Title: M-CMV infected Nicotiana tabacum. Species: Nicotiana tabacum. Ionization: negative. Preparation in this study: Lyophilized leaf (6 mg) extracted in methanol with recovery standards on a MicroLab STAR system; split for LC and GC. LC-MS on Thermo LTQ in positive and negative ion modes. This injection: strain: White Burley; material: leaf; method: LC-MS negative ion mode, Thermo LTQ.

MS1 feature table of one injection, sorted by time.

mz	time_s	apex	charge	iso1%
111.1	4	1.2e3	-	-
96.2	10	1.9e3	-	-
111.2	11	1.8e3	-	-
106.1	12	9.5e2	-	-
156.2	17	6.7e2	-	-
222.8	22	1.2e3	-	-
111.1	27	1.0e3	-	-
160.2	32	1.2e3	-	-
96.2	32	1.5e3	-	-
405.1	33	3.0e3	-	-
596.9	33	2.9e3	-	-
194.0	33	9.1e2	-	-
619.0	33	8.5e2	-	-
391.1	34	2.6e3	-	-
111.0	34	2.0e3	-	-
86.1	34	1.6e3	-	-
85.1	34	1.5e3	-	-
612.9	34	1.0e3	-	-
246.9	34	7.4e2	-	-
638.4	34	9.8e2	-	-
110.2	35	1.4e3	-	-
120.3	36	1.5e3	-	-
259.0	36	5.3e3	-	-
203.0	36	4.0e3	-	-
390.3	36	3.6e3	-	-
392.3	36	1.9e3	-	-
88.1	37	4.0e3	-	-
251.0	37	5.6e3	-	-
140.9	37	5.5e3	-	-
380.0	37	5.3e3	-	-
385.0	37	5.2e3	-	-
405.0	37	5.2e3	-	-
537.9	37	5.1e3	-	-
496.9	37	4.7e3	-	-
317.9	37	4.4e3	-	-
420.9	37	4.1e3	-	-
499.1	38	5.8e3	-	-
295.0	38	5.6e3	-	-
577.9	38	5.4e3	-	-
330.9	38	5.4e3	-	-
345.0	38	5.4e3	-	-
519.1	38	5.2e3	-	-
524.9	38	5.1e3	-	-
583.9	38	5.1e3	-	-
629.0	38	5.0e3	-	-
506.9	38	4.9e3	-	-
648.0	38	4.8e3	-	-
407.0	38	4.7e3	-	-
553.9	38	4.6e3	-	-
544.8	38	4.5e3	-	-
556.0	38	4.5e3	-	-
691.0	38	4.5e3	-	-
596.0	38	4.4e3	-	-
342.0	38	4.3e3	-	-
458.1	38	4.2e3	-	-
297.0	38	4.2e3	-	-
496.0	38	3.9e3	-	-
241.0	38	3.9e3	-	-
829.7	38	3.9e3	-	-
616.2	38	3.8e3	-	-
606.9	38	3.8e3	-	-
630.0	38	3.7e3	-	-
672.8	38	3.7e3	-	-
611.1	38	3.7e3	-	-
369.0	38	3.6e3	-	-
204.0	38	3.5e3	-	-
459.9	38	3.5e3	-	-
323.0	38	3.5e3	-	-
520.0	38	3.4e3	-	-
199.1	38	3.4e3	-	-
204.9	38	3.3e3	-	-
555.0	38	3.2e3	-	-
592.3	38	3.0e3	-	-
330.0	38	2.8e3	-	-
453.1	38	2.8e3	-	-
631.9	38	2.7e3	-	-
175.9	38	5.9e3	-	-
338.8	38	5.7e3	-	-
541.0	38	5.6e3	-	-
575.8	38	5.4e3	-	-
376.9	38	5.3e3	-	-
580.8	38	5.0e3	-	-
528.7	38	5.0e3	-	-
744.9	38	4.7e3	-	-
759.5	38	4.7e3	-	-
374.8	38	4.6e3	-	-
321.0	38	4.6e3	-	-
451.0	38	4.5e3	-	-
728.9	38	4.5e3	-	-
647.0	38	4.3e3	-	-
625.8	38	4.2e3	-	-
614.5	38	4.2e3	-	-
477.8	38	4.1e3	-	-
738.5	38	4.1e3	-	-
178.0	38	4.0e3	-	-
684.8	38	4.0e3	-	-
476.9	38	4.0e3	-	-
752.0	38	3.8e3	-	-
645.9	38	3.8e3	-	-
815.7	38	3.7e3	-	-
680.9	38	3.5e3	-	-
459.0	38	3.4e3	-	-
419.9	38	2.6e3	-	-
618.7	38	2.5e3	-	-
638.6	39	5.8e3	-	-
725.6	39	5.8e3	-	-
773.8	39	5.7e3	-	-
740.3	39	5.7e3	-	-
673.9	39	5.6e3	-	-
708.8	39	5.5e3	-	-
742.3	39	5.5e3	-	-
539.9	39	5.4e3	-	-
724.4	39	5.4e3	-	-
541.9	39	5.3e3	-	-
786.1	39	5.2e3	-	-
674.9	39	5.2e3	-	-
809.5	39	5.1e3	-	-
663.8	39	5.0e3	-	-
652.5	39	5.0e3	-	-
846.8	39	4.9e3	-	-
578.9	39	4.9e3	-	-
650.8	39	4.9e3	-	-
746.8	39	4.9e3	-	-
734.9	39	4.9e3	-	-
644.0	39	4.8e3	-	-
753.7	39	4.6e3	-	-
739.4	39	4.5e3	-	-
571.6	39	4.4e3	-	-
649.8	39	4.4e3	-	-
589.7	39	4.3e3	-	-
634.7	39	4.3e3	-	-
633.0	39	4.3e3	-	-
760.6	39	4.3e3	-	-
887.7	39	4.2e3	-	-
872.9	39	4.1e3	-	-
721.2	39	4.1e3	-	-
688.5	39	4.1e3	-	-
898.6	39	4.0e3	-	-
607.9	39	4.0e3	-	-
750.3	39	4.0e3	-	-
877.9	39	3.9e3	-	-
659.6	39	3.8e3	-	-
856.3	39	3.8e3	-	-
834.1	39	3.7e3	-	-
551.7	39	3.7e3	-	-
516.9	39	3.5e3	-	-
585.8	39	3.4e3	-	-
732.8	39	3.4e3	-	-
795.9	39	3.4e3	-	-
840.0	39	3.3e3	-	-
940.2	39	3.3e3	-	-
660.7	39	3.1e3	-	-
550.9	39	3.1e3	-	-
781.9	39	3.1e3	-	-
894.1	39	2.8e3	-	-
885.3	39	2.6e3	-	-
772.9	39	5.6e3	-	-
803.6	39	5.5e3	-	-
762.7	39	5.5e3	-	-
640.7	39	5.5e3	-	-
805.5	39	5.3e3	-	-
828.7	39	5.2e3	-	-
586.8	39	5.2e3	-	-
755.8	39	5.1e3	-	-
854.3	39	5.0e3	1	78
814.0	39	5.0e3	-	-
903.4	39	4.8e3	-	-
604.6	39	4.7e3	-	-
740.6	39	4.6e3	-	-
688.9	39	4.6e3	-	-
574.9	39	4.5e3	-	-
678.6	39	4.5e3	-	-
778.7	39	4.4e3	-	-
742.8	39	4.4e3	-	-
661.9	39	4.4e3	-	-
810.7	39	4.3e3	-	-
598.7	39	4.1e3	-	-
837.6	39	4.0e3	-	-
901.4	39	3.7e3	-	-
644.9	39	3.7e3	-	-
838.7	39	3.6e3	-	-
802.6	39	3.4e3	-	-
907.4	39	3.4e3	-	-
788.6	39	3.4e3	-	-
764.7	39	3.4e3	-	-
867.3	39	3.1e3	-	-
988.7	39	3.1e3	-	-
962.6	39	2.5e3	-	-
866.1	39	2.0e3	-	-
970.1	39	5.8e3	-	-
460.9	39	5.8e3	-	-
461.9	39	5.5e3	-	-
485.2	39	5.4e3	-	-
152.1	39	5.3e3	-	-
693.7	39	5.0e3	-	-
789.7	39	4.7e3	-	-
880.5	39	4.5e3	-	-
847.7	39	4.4e3	-	-
852.8	39	4.1e3	-	-
685.7	39	3.9e3	-	-
902.5	39	3.8e3	-	-
717.0	39	3.8e3	-	-
889.3	39	3.8e3	-	-
796.7	39	3.7e3	-	-
949.5	39	3.6e3	-	-
676.9	39	3.6e3	-	-
878.5	39	3.4e3	-	-
891.0	39	3.2e3	-	-
520.8	39	3.1e3	-	-
956.6	39	3.1e3	-	-
737.0	40	5.7e3	-	-
572.0	40	5.5e3	-	-
864.0	40	5.3e3	-	-
712.9	40	5.3e3	-	-
549.9	40	5.1e3	-	-
331.8	40	5.0e3	-	-
710.8	40	4.9e3	-	-
868.8	40	4.8e3	-	-
916.7	40	4.8e3	-	-
325.9	40	4.6e3	-	-
488.8	40	4.5e3	-	-
787.0	40	4.5e3	-	-
474.0	40	4.5e3	-	-
469.9	40	4.4e3	-	-
424.9	40	4.3e3	-	-
836.5	40	4.3e3	-	-
547.2	40	4.1e3	-	-
709.8	40	4.0e3	-	-
845.9	40	4.0e3	-	-
774.8	40	3.8e3	-	-
798.1	40	3.6e3	-	-
822.0	40	3.4e3	-	-
989.7	40	3.1e3	-	-
850.3	40	2.7e3	-	-
581.9	40	2.7e3	-	-
322.1	40	5.8e3	-	-
573.0	40	5.6e3	-	-
595.3	40	5.3e3	-	-
448.1	40	5.2e3	-	-
862.5	40	5.2e3	-	-
557.0	40	5.2e3	-	-
748.5	40	5.1e3	-	-
864.9	40	5.1e3	-	-
859.4	40	5.0e3	-	-
513.0	40	4.9e3	1	50
896.8	40	4.7e3	-	-
656.8	40	4.7e3	-	-
612.8	40	4.5e3	-	-
812.9	40	4.5e3	-	-
815.1	40	4.1e3	-	-
772.5	40	3.9e3	-	-
442.0	40	3.9e3	-	-
945.9	40	3.8e3	-	-
976.8	40	3.8e3	-	-
471.0	40	3.1e3	-	-
987.8	40	2.9e3	-	-
330.8	40	2.8e3	-	-
725.0	40	2.7e3	-	-
192.9	41	5.5e3	-	-
822.9	41	4.8e3	-	-
783.9	41	4.5e3	-	-
94.0	41	3.7e3	-	-
885.7	41	2.8e3	-	-
494.4	41	2.3e3	-	-
974.6	41	2.2e3	-	-
620.1	41	5.1e3	1	54
432.0	41	4.1e3	-	-
785.5	41	4.1e3	-	-
406.0	41	3.4e3	-	-
419.1	41	3.2e3	-	-
390.0	41	2.8e3	-	-
331.3	41	2.7e3	-	-
703.0	41	2.5e3	-	-
528.0	41	2.5e3	-	-
85.0	41	2.3e3	-	-
634.0	41	2.2e3	-	-
580.1	41	2.0e3	-	-
560.1	41	1.8e3	-	-
427.1	41	4.7e3	-	-
111.1	41	4.0e3	-	-
321.1	41	3.9e3	-	-
476.1	41	3.0e3	-	-
428.0	41	3.0e3	-	-
327.0	41	2.9e3	-	-
382.0	41	2.8e3	-	-
272.1	41	2.7e3	-	-
400.1	41	2.6e3	-	-
499.0	41	2.3e3	-	-
736.2	41	2.3e3	-	-
508.1	41	2.0e3	-	-
328.0	41	2.0e3	-	-
336.2	41	1.9e3	-	-
652.8	41	1.7e3	-	-
467.1	41	1.6e3	-	-
389.0	42	5.4e3	-	-
228.1	42	4.6e3	-	-
591.0	42	4.0e3	1	60
318.7	42	3.6e3	-	-
81.0	42	3.5e3	-	-
311.0	42	2.7e3	-	-
218.2	42	2.5e3	-	-
532.2	42	2.4e3	-	-
551.8	42	2.4e3	-	-
493.2	42	2.0e3	-	-
462.0	42	1.8e3	-	-
207.0	42	4.3e3	-	-
200.4	42	3.1e3	-	-
358.2	42	2.9e3	-	-
281.0	42	2.6e3	-	-
525.2	42	2.3e3	-	-
585.8	42	1.8e3	-	-
506.3	42	1.8e3	-	-
491.0	42	1.8e3	-	-
566.1	42	1.5e3	-	-
623.6	42	1.5e3	-	-
481.0	42	1.4e3	-	-
726.8	42	1.1e3	-	-
241.0	43	3.6e3	-	-
303.9	43	3.4e3	-	-
234.9	43	3.0e3	-	-
307.2	43	2.7e3	-	-
205.0	43	2.3e3	-	-
664.9	43	1.9e3	-	-
617.2	43	1.7e3	-	-
527.0	43	1.6e3	-	-
584.9	43	1.4e3	-	-
339.8	43	1.4e3	-	-
170.1	43	1.3e3	-	-
490.0	43	1.3e3	-	-
306.1	43	1.2e3	-	-
569.7	43	9.9e2	-	-
357.0	43	4.3e3	-	-
265.2	43	3.9e3	-	-
338.8	43	3.3e3	-	-
294.9	43	3.3e3	-	-
273.0	43	2.7e3	-	-
381.0	43	2.5e3	-	-
316.9	43	2.4e3	-	-
434.3	43	2.4e3	-	-
460.0	43	2.3e3	-	-
344.9	43	2.3e3	-	-
493.8	43	2.2e3	-	-
500.7	43	1.8e3	-	-
331.8	43	1.6e3	-	-
463.1	43	1.6e3	-	-
459.0	43	1.5e3	-	-
483.3	43	1.4e3	-	-
674.8	43	1.3e3	-	-
408.0	43	1.3e3	-	-
407.0	43	1.2e3	-	-
507.4	43	1.0e3	-	-
725.6	43	7.7e2	-	-
212.1	44	4.5e3	-	-
276.9	44	4.3e3	-	-
154.1	44	4.0e3	-	-
345.9	44	4.0e3	-	-
300.1	44	3.0e3	-	-
478.8	44	2.8e3	-	-
445.8	44	2.8e3	-	-
423.0	44	2.6e3	-	-
392.2	44	2.4e3	-	-
400.9	44	2.4e3	-	-
418.2	44	2.2e3	-	-
477.1	44	2.0e3	-	-
563.7	44	1.9e3	-	-
314.5	44	1.7e3	-	-
542.0	44	1.5e3	-	-
302.0	44	1.4e3	-	-
600.8	44	1.2e3	-	-
635.7	44	1.1e3	-	-
576.9	44	1.1e3	-	-
393.1	44	4.9e3	-	-
296.9	44	3.7e3	-	-
376.9	44	3.2e3	-	-
220.0	44	2.5e3	-	-
201.9	44	2.0e3	-	-
523.0	44	1.8e3	-	-
320.5	44	1.8e3	-	-
491.9	44	1.4e3	-	-
636.6	44	1.3e3	1	61
558.8	44	1.3e3	-	-
599.8	44	1.2e3	-	-
536.2	44	1.2e3	-	-
577.8	44	1.1e3	-	-
298.9	45	5.1e3	-	-
536.8	45	3.0e3	-	-
202.9	45	2.6e3	-	-
478.0	45	2.5e3	-	-
298.1	45	2.5e3	-	-
172.1	45	2.1e3	-	-
494.8	45	1.9e3	-	-
461.2	45	1.8e3	-	-
514.6	45	1.7e3	-	-
330.1	45	1.7e3	-	-
462.3	45	1.7e3	-	-
521.8	45	1.6e3	-	-
421.0	45	1.6e3	-	-
594.1	45	1.4e3	-	-
445.1	45	1.3e3	-	-
516.7	45	1.3e3	-	-
